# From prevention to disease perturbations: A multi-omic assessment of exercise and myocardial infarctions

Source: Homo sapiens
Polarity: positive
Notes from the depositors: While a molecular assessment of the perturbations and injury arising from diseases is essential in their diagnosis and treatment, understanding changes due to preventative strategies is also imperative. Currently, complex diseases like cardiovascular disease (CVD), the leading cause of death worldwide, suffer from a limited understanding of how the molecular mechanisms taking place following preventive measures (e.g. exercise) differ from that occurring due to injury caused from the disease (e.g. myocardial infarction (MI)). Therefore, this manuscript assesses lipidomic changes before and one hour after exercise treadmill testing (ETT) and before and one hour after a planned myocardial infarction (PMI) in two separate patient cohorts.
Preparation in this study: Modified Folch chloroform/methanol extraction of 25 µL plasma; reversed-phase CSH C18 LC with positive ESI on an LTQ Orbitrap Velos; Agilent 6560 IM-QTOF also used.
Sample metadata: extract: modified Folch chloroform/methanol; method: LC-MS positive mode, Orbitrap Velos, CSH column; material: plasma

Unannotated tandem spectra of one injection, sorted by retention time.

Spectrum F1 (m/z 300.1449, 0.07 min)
No.|m/z|Intensity
1|99.9610|15
2|116.0769|3
3|131.0847|5
4|164.0575|16
5|168.1335|16
6|170.0054|8
7|182.1236|6
8|185.1883|4
9|196.0758|14
10|202.1055|4
11|204.2621|11
12|212.7740|3
13|222.2149|5
14|225.2365|17
15|228.1284|22
16|228.9301|12
17|237.9182|13
18|240.0061|14
19|241.2478|16
20|242.1428|11
21|244.1166|3
22|271.2472|9
23|282.2817|100
24|283.1723|67

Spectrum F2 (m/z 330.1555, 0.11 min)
No.|m/z|Intensity
1|72.9995|17
2|129.0315|4
3|137.1014|7
4|142.8848|14
5|145.1150|8
6|164.9268|11
7|176.0462|5
8|181.2309|4
9|186.1288|38
10|187.2375|28
11|187.8817|5
12|200.0921|6
13|204.9670|5
14|207.2280|5
15|211.0991|18
16|213.2401|4
17|226.9789|13
18|244.9476|24
19|248.1300|4
20|253.2975|8
21|255.2560|5
22|256.1991|33
23|258.1972|26
24|267.1876|7
25|270.0418|20
26|272.3383|36
27|285.2545|9
28|287.3326|8
29|288.0895|3
30|289.0264|7
31|294.1830|5
32|298.0803|9
33|306.8050|4
34|311.1324|3
35|312.2012|100
36|313.1919|48

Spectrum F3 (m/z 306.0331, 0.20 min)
No.|m/z|Intensity
1|120.9819|19
2|138.9926|26
3|148.9882|14
4|164.9211|4
5|226.8857|2
6|247.9792|1
7|265.9904|5
8|275.9858|4
9|288.0222|2
10|306.0325|100

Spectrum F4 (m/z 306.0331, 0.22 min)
No.|m/z|Intensity
1|99.1085|14
2|121.1034|8
3|133.0270|7
4|151.0356|32
5|179.0215|11
6|187.1292|10
7|190.0329|10
8|191.2234|12
9|193.1320|10
10|194.1740|23
11|204.0602|13
12|205.7738|7
13|208.2055|12
14|216.2586|18
15|217.2421|22
16|221.1231|77
17|221.8585|13
18|223.1006|27
19|224.0156|29
20|237.0872|7
21|242.7678|50
22|243.8406|8
23|246.0843|27
24|247.0281|27
25|248.1529|45
26|249.1603|30
27|262.2086|11
28|263.1507|23
29|264.1377|13
30|271.2712|11
31|278.1122|19
32|278.9061|24
33|287.7514|100
34|288.7038|30
35|289.3317|17
36|291.2599|7

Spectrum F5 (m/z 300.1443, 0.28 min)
No.|m/z|Intensity
1|109.1464|4
2|137.1432|17
3|168.0280|11
4|177.1211|4
5|177.9841|11
6|186.1368|4
7|199.0773|17
8|206.0287|6
9|210.9833|4
10|225.1939|5
11|234.1981|5
12|237.0498|4
13|238.0421|10
14|242.2512|15
15|245.1931|8
16|255.2612|8
17|256.2576|4
18|259.1464|6
19|265.0106|6
20|272.0963|11
21|281.3419|21
22|282.1448|100
23|283.2016|77

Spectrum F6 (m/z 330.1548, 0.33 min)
No.|m/z|Intensity
1|73.8742|13
2|128.9263|8
3|161.0945|12
4|164.8810|19
5|171.8247|7
6|180.9292|6
7|186.1320|100
8|187.0960|17
9|200.0353|7
10|207.1886|9
11|211.0469|74
12|213.2461|13
13|238.2310|8
14|243.0684|8
15|245.0273|47
16|246.1007|9
17|247.8522|7
18|250.1862|10
19|254.2399|12
20|256.1948|19
21|258.2581|25
22|268.1264|9
23|269.2924|14
24|270.0722|11
25|271.1584|16
26|272.1799|18
27|273.2021|25
28|285.0490|16
29|286.1363|7
30|287.8293|22
31|288.8470|11
32|293.0373|6
33|301.9532|7
34|311.3755|13
35|312.2839|54
36|313.0739|25

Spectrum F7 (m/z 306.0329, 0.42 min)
No.|m/z|Intensity
1|120.9818|9
2|138.9925|13
3|148.9881|6
4|164.9205|3
5|226.8855|1
6|247.9780|1
7|265.9900|3
8|275.9870|1
9|288.0216|1
10|306.0324|100

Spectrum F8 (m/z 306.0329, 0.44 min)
No.|m/z|Intensity
1|124.0922|14
2|127.0724|25
3|149.1058|13
4|175.0390|12
5|183.0815|14
6|201.9199|19
7|203.0687|11
8|220.0931|25
9|221.0009|44
10|229.1002|29
11|230.0182|14
12|242.9911|16
13|245.7421|73
14|248.0736|28
15|250.2800|9
16|262.1721|71
17|264.2793|36
18|265.1866|7
19|268.1192|53
20|270.0467|6
21|276.2227|10
22|276.9582|6
23|278.1700|10
24|279.0571|29
25|288.2842|47
26|289.1677|100

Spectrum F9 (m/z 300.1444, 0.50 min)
No.|m/z|Intensity
1|97.0905|14
2|99.0625|6
3|137.1795|49
4|149.8195|9
5|160.0399|13
6|199.1614|24
7|211.1330|27
8|225.1873|9
9|227.2062|16
10|228.2900|23
11|232.2452|6
12|240.9780|10
13|241.8507|40
14|242.7990|15
15|244.1010|38
16|254.2194|38
17|256.0958|17
18|258.9350|36
19|270.1698|8
20|272.2674|58
21|273.2051|22
22|282.1624|49
23|283.3261|100

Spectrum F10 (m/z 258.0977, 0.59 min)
No.|m/z|Intensity
1|58.8993|6
2|96.9692|8
3|102.9576|13
4|148.1196|7
5|154.0819|14
6|159.9713|6
7|167.9899|14
8|172.8910|23
9|176.2182|27
10|186.9107|9
11|198.0391|15
12|199.0511|17
13|199.9228|35
14|213.2269|11
15|213.8963|9
16|215.9742|32
17|216.9335|5
18|217.9190|19
19|221.8042|5
20|226.2116|7
21|229.1368|40
22|231.2361|6
23|235.0668|44
24|240.2084|100
25|241.1799|99
26|247.8411|8

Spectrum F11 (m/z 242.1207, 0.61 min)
No.|m/z|Intensity
1|84.9406|6
2|113.0201|8
3|156.9980|15
4|157.9317|7
5|164.9571|19
6|170.0947|15
7|180.0952|16
8|182.1728|39
9|183.0985|8
10|189.1796|17
11|198.1596|40
12|200.1698|41
13|200.8737|21
14|205.1981|13
15|206.1876|14
16|214.9003|10
17|221.8925|4
18|224.0504|100
19|225.1104|29

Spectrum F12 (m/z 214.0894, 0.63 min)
No.|m/z|Intensity
1|109.0256|4
2|143.9404|8
3|154.1452|14
4|157.0499|13
5|158.1376|25
6|166.2070|4
7|173.0556|6
8|179.1295|12
9|182.2132|13
10|186.0772|4
11|195.9860|100
12|197.2098|35

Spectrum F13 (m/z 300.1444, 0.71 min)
No.|m/z|Intensity
1|91.1074|21
2|126.1388|4
3|140.9108|5
4|155.1372|7
5|157.0143|13
6|189.1483|10
7|195.9882|3
8|198.0677|14
9|199.1699|13
10|212.2203|12
11|215.0631|9
12|228.0900|6
13|237.2127|9
14|241.9540|42
15|243.0083|3
16|254.1306|36
17|256.0523|5
18|258.2779|6
19|259.1423|19
20|264.2323|14
21|282.1546|70
22|283.2628|100
23|283.9954|4

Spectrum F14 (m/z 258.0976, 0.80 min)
No.|m/z|Intensity
1|81.0842|10
2|104.0920|16
3|154.1893|4
4|164.1754|8
5|166.1110|5
6|175.1909|14
7|197.0482|5
8|200.0883|5
9|201.1612|7
10|212.1113|28
11|213.9266|20
12|214.9432|6
13|215.9350|23
14|216.8439|16
15|230.2332|5
16|231.1670|13
17|239.1986|50
18|240.1953|100
19|241.1669|69
20|249.8160|14

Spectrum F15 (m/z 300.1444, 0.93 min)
No.|m/z|Intensity
1|109.1106|7
2|152.1568|14
3|162.9847|4
4|166.0160|10
5|168.0276|18
6|178.1686|4
7|196.8567|9
8|205.1649|17
9|212.1184|38
10|215.2314|21
11|231.0566|6
12|236.9315|9
13|237.8935|12
14|240.1433|49
15|241.1720|13
16|242.0471|16
17|244.0415|6
18|245.0272|8
19|257.1524|10
20|258.1088|10
21|262.1049|4
22|263.7370|24
23|265.2170|11
24|273.9410|7
25|276.8904|15
26|282.2144|100
27|283.0090|68
28|298.2516|10

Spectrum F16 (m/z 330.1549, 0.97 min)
No.|m/z|Intensity
1|130.1577|3
2|145.0857|26
3|165.1947|3
4|186.0591|32
5|186.9719|10
6|196.1668|8
7|199.1762|9
8|210.0068|7
9|211.0793|21
10|215.2439|4
11|215.9114|4
12|239.2672|8
13|242.9949|11
14|245.1147|20
15|246.8787|5
16|248.0315|7
17|249.2019|3
18|252.0795|10
19|253.0437|35
20|253.9826|12
21|255.1095|5
22|256.1999|6
23|258.2338|6
24|267.2302|6
25|268.9657|10
26|270.0433|20
27|270.7048|13
28|271.8203|15
29|288.0367|4
30|293.0103|4
31|294.0027|10
32|295.1488|9
33|301.6801|5
34|312.1186|25
35|313.0781|29
36|330.1588|100

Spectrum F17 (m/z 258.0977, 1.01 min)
No.|m/z|Intensity
1|132.8374|7
2|161.0742|7
3|178.2254|5
4|182.1103|12
5|186.0442|20
6|186.9631|47
7|197.1025|6
8|197.9997|17
9|199.9796|42
10|201.2338|35
11|201.9814|14
12|211.1750|24
13|212.1452|14
14|216.9165|15
15|223.0298|11
16|229.1788|8
17|230.1189|30
18|232.8021|5
19|239.1808|56
20|240.2135|100
21|241.1310|67
22|241.7977|7

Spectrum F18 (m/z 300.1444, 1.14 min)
No.|m/z|Intensity
1|126.9676|5
2|156.0296|19
3|157.2064|10
4|168.1180|50
5|187.1209|65
6|190.1259|7
7|194.1245|20
8|197.2028|17
9|198.9258|10
10|230.7680|16
11|231.9272|5
12|235.9590|9
13|237.2666|17
14|240.2408|23
15|241.0115|19
16|241.9474|69
17|255.8163|19
18|256.7291|7
19|258.0707|18
20|258.8575|8
21|261.7999|17
22|262.7851|26
23|282.2721|100
24|283.0530|79

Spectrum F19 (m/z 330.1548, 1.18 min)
No.|m/z|Intensity
1|145.1064|18
2|149.0353|7
3|150.0952|5
4|164.9513|12
5|170.9516|5
6|175.1059|16
7|179.1731|4
8|180.9835|8
9|183.1659|7
10|186.0561|100
11|186.8475|20
12|188.2060|27
13|195.1526|11
14|207.1330|29
15|211.0245|31
16|245.0392|12
17|245.8590|6
18|247.9478|18
19|248.8875|9
20|251.2979|7
21|253.1059|17
22|256.1869|12
23|269.8312|56
24|271.0408|17
25|272.1868|21
26|272.7952|4
27|283.1397|7
28|284.3211|12
29|285.2626|9
30|287.0214|18
31|288.9043|6
32|294.1111|6
33|295.2218|7
34|302.7538|25
35|312.2233|57
36|313.1073|99

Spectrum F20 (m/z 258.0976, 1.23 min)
No.|m/z|Intensity
1|56.9278|4
2|149.0523|7
3|158.1217|10
4|159.0209|11
5|163.2093|9
6|172.9487|8
7|179.0393|5
8|181.0909|3
9|182.0376|4
10|186.0695|8
11|198.0681|5
12|198.8195|7
13|199.8848|11
14|212.1730|7
15|217.1685|6
16|225.1427|10
17|229.8752|11
18|231.1768|4
19|239.2965|43
20|240.2341|100
21|241.1862|95

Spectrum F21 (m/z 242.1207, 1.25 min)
No.|m/z|Intensity
1|130.0649|11
2|132.1694|4
3|146.9757|5
4|169.1624|14
5|169.8921|8
6|177.0505|8
7|182.0907|53
8|183.1216|18
9|196.1948|57
10|197.9645|27
11|200.0461|30
12|200.8965|30
13|207.0610|17
14|211.9100|6
15|214.2057|23
16|214.9405|5
17|215.9731|10
18|223.2413|5
19|224.1552|100
20|225.1228|70

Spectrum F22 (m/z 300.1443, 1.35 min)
No.|m/z|Intensity
1|117.9854|6
2|123.1571|12
3|137.0885|5
4|142.1162|5
5|168.2191|17
6|179.2144|9
7|180.1882|3
8|183.0811|3
9|198.0887|4
10|214.9621|10
11|220.1369|4
12|225.2090|10
13|226.9868|11
14|237.0413|10
15|240.0382|24
16|241.2300|17
17|242.2334|6
18|243.0653|23
19|254.1568|3
20|255.3179|14
21|258.0045|6
22|258.8828|26
23|268.0378|3
24|277.1140|17
25|282.3068|57
26|283.0667|100

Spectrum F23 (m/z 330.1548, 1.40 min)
No.|m/z|Intensity
1|72.9102|9
2|84.9872|19
3|109.1146|13
4|121.0782|13
5|145.1440|34
6|172.1671|12
7|186.0893|89
8|193.1227|12
9|203.1705|12
10|207.2342|38
11|211.0923|55
12|239.2648|14
13|245.1249|46
14|246.1975|14
15|249.9195|9
16|251.9369|10
17|254.1118|51
18|254.8678|18
19|256.1575|9
20|258.2529|26
21|261.9316|49
22|266.0594|11
23|267.2287|67
24|268.0421|18
25|270.0862|100
26|271.0139|9
27|272.3192|32
28|284.2076|18
29|286.9783|25
30|288.7235|28
31|290.0327|9
32|292.0345|19
33|298.1812|31
34|301.1010|14
35|301.8108|14
36|313.2366|99

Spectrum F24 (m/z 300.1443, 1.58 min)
No.|m/z|Intensity
1|106.0847|7
2|111.1156|3
3|133.1707|9
4|137.0579|5
5|145.9610|4
6|153.1299|5
7|156.1112|4
8|164.9080|6
9|167.0020|19
10|168.1179|12
11|184.1119|3
12|199.1819|10
13|203.1587|4
14|207.1761|9
15|211.1693|7
16|214.9460|13
17|230.0570|11
18|232.2464|6
19|240.9196|8
20|241.9455|24
21|254.3188|15
22|255.9861|4
23|258.1591|5
24|258.9910|17
25|264.1705|7
26|265.1120|12
27|271.0695|3
28|273.0694|9
29|280.7022|13
30|282.2709|100
31|283.2216|76

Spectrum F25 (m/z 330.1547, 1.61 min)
No.|m/z|Intensity
1|72.9242|8
2|110.0627|8
3|129.0324|10
4|145.1359|15
5|147.0347|12
6|156.9594|6
7|157.9825|13
8|165.1185|12
9|177.1648|11
10|182.0910|7
11|184.9261|14
12|186.1102|100
13|187.0761|7
14|207.2150|11
15|210.9312|26
16|229.2433|9
17|232.2506|14
18|239.9741|6
19|244.8837|28
20|252.7333|13
21|253.9838|28
22|258.0845|36
23|260.0411|13
24|266.9566|6
25|268.0915|7
26|270.1530|44
27|270.8628|16
28|272.2570|25
29|273.0807|11
30|284.2303|11
31|287.3251|9
32|288.2462|8
33|300.2452|7
34|312.1758|31
35|313.1165|79
36|321.6879|6

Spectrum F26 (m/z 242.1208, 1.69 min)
No.|m/z|Intensity
1|99.0108|8
2|144.9533|6
3|157.0347|10
4|170.0796|16
5|172.1079|10
6|174.1547|15
7|182.0448|100
8|182.9378|7
9|196.1499|24
10|197.8567|10
11|200.0227|64
12|200.9009|17
13|215.9904|4
14|219.0268|24
15|224.2787|45
16|225.2301|40

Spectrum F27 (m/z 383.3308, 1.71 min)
No.|m/z|Intensity
1|95.0786|8
2|157.1879|7
3|159.1472|6
4|175.1686|7
5|177.2248|10
6|189.2028|8
7|191.1134|12
8|193.1820|9
9|201.2532|5
10|225.1905|5
11|227.2561|12
12|229.2299|6
13|235.0956|7
14|239.2994|10
15|247.0634|6
16|247.9362|5
17|250.9333|4
18|255.1014|6
19|257.0717|13
20|271.1538|6
21|275.0715|8
22|284.9231|9
23|295.1753|6
24|298.8347|9
25|301.1587|13
26|322.9285|46
27|323.9099|14
28|325.0424|25
29|327.0525|20
30|338.9315|6
31|341.1557|18
32|347.0079|27
33|357.0083|14
34|359.1094|6
35|365.3471|100
36|366.2826|31

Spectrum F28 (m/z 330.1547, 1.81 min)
No.|m/z|Intensity
1|73.0982|11
2|88.0186|6
3|113.0931|11
4|128.9949|21
5|134.9979|5
6|145.1037|6
7|166.0013|8
8|173.0872|7
9|185.9944|100
10|187.2290|20
11|205.1170|9
12|207.1705|23
13|210.9422|35
14|213.2366|21
15|229.1150|10
16|233.1167|7
17|242.0035|6
18|245.1779|34
19|246.0218|13
20|252.1367|8
21|253.1903|14
22|254.2451|17
23|257.9976|4
24|259.1553|7
25|268.0826|6
26|269.2841|12
27|271.0214|25
28|272.2373|18
29|273.1975|9
30|285.9810|10
31|286.9911|10
32|288.2097|4
33|295.1505|18
34|311.8437|92
35|312.9882|54
36|313.7157|5

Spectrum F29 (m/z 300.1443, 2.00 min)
No.|m/z|Intensity
1|76.0652|8
2|86.1077|8
3|102.0970|6
4|132.9428|14
5|142.1136|4
6|151.9742|7
7|187.2194|5
8|209.2557|9
9|232.2010|8
10|240.1873|24
11|241.1101|14
12|242.0329|12
13|243.1297|20
14|254.2610|22
15|255.1282|7
16|256.1115|11
17|257.2786|13
18|258.9102|20
19|259.9209|9
20|263.7865|5
21|265.2773|15
22|270.1270|6
23|272.3039|16
24|281.1866|6
25|282.2176|57
26|283.2056|100

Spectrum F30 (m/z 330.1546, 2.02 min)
No.|m/z|Intensity
1|122.9981|15
2|129.0776|20
3|135.0267|17
4|137.0868|15
5|145.1313|31
6|186.0906|84
7|198.2460|18
8|199.0233|15
9|201.2218|24
10|205.0477|16
11|206.2568|29
12|207.1360|63
13|211.0535|19
14|213.0556|14
15|223.8851|13
16|226.0467|24
17|229.0863|18
18|245.0267|20
19|248.0721|21
20|250.0161|12
21|254.0739|26
22|256.2964|27
23|268.1696|18
24|269.2315|21
25|271.0037|50
26|272.1048|86
27|273.1850|22
28|293.9426|38
29|294.9775|17
30|302.7739|27
31|306.9280|12
32|307.8022|13
33|311.1139|34
34|312.0847|100
35|313.0415|98
36|313.6683|70

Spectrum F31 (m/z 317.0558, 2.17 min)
No.|m/z|Intensity
1|213.0515|2
2|257.1184|3
3|271.0538|100
4|289.0213|39
5|298.9698|51

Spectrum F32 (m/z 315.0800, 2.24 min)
No.|m/z|Intensity
1|179.9877|2
2|182.0977|9
3|187.1267|28
4|203.1030|3
5|215.1930|6
6|219.1393|3
7|240.2920|5
8|255.0937|36
9|256.0433|4
10|257.1078|12
11|265.2211|2
12|269.1500|13
13|271.1595|9
14|272.2162|4
15|283.1583|5
16|286.2746|4
17|287.0869|38
18|296.2952|15
19|297.1041|100
20|298.1372|11
21|300.1608|15

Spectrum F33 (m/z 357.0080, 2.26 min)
No.|m/z|Intensity
1|177.0362|4
2|184.1978|22
3|225.0606|8
4|229.0048|4
5|233.2092|3
6|240.9198|5
7|245.0190|3
8|247.2302|10
9|253.1091|3
10|265.2212|7
11|268.2829|4
12|269.0954|4
13|270.1477|4
14|283.3244|8
15|285.0483|5
16|294.0542|9
17|294.9823|20
18|296.1814|12
19|297.0614|32
20|299.2803|9
21|310.1367|9
22|311.0591|40
23|312.0240|15
24|313.1507|18
25|314.1377|18
26|315.2030|11
27|315.9467|5
28|321.2196|5
29|324.1854|16
30|325.1139|24
31|329.1779|10
32|338.2076|38
33|339.2093|74
34|340.1589|100
35|342.1940|9
36|348.6879|18

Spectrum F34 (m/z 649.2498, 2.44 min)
No.|m/z|Intensity
1|128.9532|6
2|174.0921|2
3|175.0863|2
4|189.1022|2
5|190.1102|3
6|191.1183|5
7|231.1116|5
8|255.1124|11
9|270.0975|3
10|283.1073|14
11|284.1155|8
12|285.1234|11
13|287.1396|6
14|289.1179|4
15|299.1388|100
16|301.1180|43
17|302.1257|10
18|303.1332|13
19|319.1282|6
20|325.1183|4
21|326.1247|9
22|327.1349|6
23|341.1130|3
24|359.1244|4
25|365.0847|3
26|383.1570|4
27|410.1514|4
28|410.1809|4
29|411.1551|3
30|413.1710|11
31|427.1533|3
32|429.1647|6
33|454.1741|3
34|513.2111|6
35|531.2219|4
36|571.2246|2

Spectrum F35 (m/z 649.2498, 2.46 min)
No.|m/z|Intensity
1|231.1127|14
2|255.1450|5
3|267.1144|3
4|283.0248|8
5|287.0816|12
6|299.0602|100
7|300.0064|5
8|301.1490|32
9|302.1863|6
10|319.1706|6
11|327.1327|5
12|331.0208|14
13|343.0587|11
14|361.2031|4
15|383.1786|8
16|399.1041|10
17|410.2606|6
18|427.1245|27
19|428.1272|17
20|429.0678|10
21|445.1548|7
22|453.1436|7
23|471.2158|17
24|472.2591|17
25|513.4102|4
26|531.1522|20
27|532.2114|5
28|549.2763|11
29|551.0245|7
30|566.8936|4
31|587.1614|6
32|605.2990|42
33|613.2827|5
34|617.2861|4
35|631.3148|33
36|632.3441|25

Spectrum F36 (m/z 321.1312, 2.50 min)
No.|m/z|Intensity
1|89.1142|2
2|121.0069|2
3|127.1522|2
4|128.9835|2
5|133.0892|2
6|137.0491|1
7|156.0894|1
8|157.0656|2
9|177.2015|2
10|179.0291|1
11|187.1037|7
12|190.0832|1
13|195.1215|6
14|205.0577|1
15|209.1602|3
16|211.2495|1
17|219.2707|1
18|221.1347|2
19|233.0600|10
20|238.9594|24
21|247.1505|8
22|249.2639|2
23|252.1087|1
24|252.9682|2
25|261.1661|6
26|263.0457|4
27|265.1746|2
28|275.1611|8
29|277.2250|23
30|278.2571|1
31|285.2490|2
32|288.0531|2
33|289.1725|4
34|291.2015|2
35|303.1611|20
36|321.1356|100

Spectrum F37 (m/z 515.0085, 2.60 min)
No.|m/z|Intensity
1|104.9920|35
2|186.9953|100
3|268.9984|46

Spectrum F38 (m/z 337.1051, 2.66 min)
No.|m/z|Intensity
1|100.0409|1
2|104.9921|6
3|126.1020|1
4|132.1096|1
5|186.9956|4
6|249.1458|6
7|259.8680|1
8|277.1421|1
9|326.9576|1
10|337.1005|100

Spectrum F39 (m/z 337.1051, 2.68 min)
No.|m/z|Intensity
1|109.0976|3
2|118.9789|3
3|123.0892|3
4|173.0435|2
5|177.1070|2
6|192.2198|2
7|193.1196|6
8|201.0826|5
9|204.0260|6
10|205.1649|4
11|207.1417|2
12|217.1432|3
13|223.1304|5
14|225.0623|4
15|245.2705|3
16|249.2040|20
17|255.0375|100
18|259.2175|7
19|263.2031|2
20|268.8924|93
21|274.9224|2
22|276.9697|46
23|277.9333|6
24|279.0883|9
25|280.2151|3
26|283.1535|3
27|287.1419|4
28|293.2774|9
29|301.2285|7
30|305.1573|15
31|306.1981|2
32|309.1996|13
33|318.3309|7
34|319.2182|50
35|320.1653|8
36|322.3961|2

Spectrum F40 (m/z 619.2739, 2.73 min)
No.|m/z|Intensity
1|190.0798|10
2|209.0305|11
3|275.0230|5
4|279.2523|5
5|307.0097|6
6|321.1240|29
7|321.7432|5
8|379.2775|8
9|395.6662|8
10|399.0034|9
11|411.4165|5
12|425.1537|10
13|433.1643|6
14|455.0222|8
15|457.2341|5
16|470.8564|11
17|499.2363|6
18|500.9271|10
19|511.9269|8
20|536.7670|58
21|537.7293|8
22|548.2563|6
23|551.4818|11
24|557.1766|9
25|558.7126|8
26|559.3605|32
27|560.9888|7
28|562.2161|9
29|573.1635|6
30|574.9265|16
31|575.7466|16
32|587.5786|12
33|588.6789|7
34|592.7186|5
35|600.6713|37
36|601.5190|100
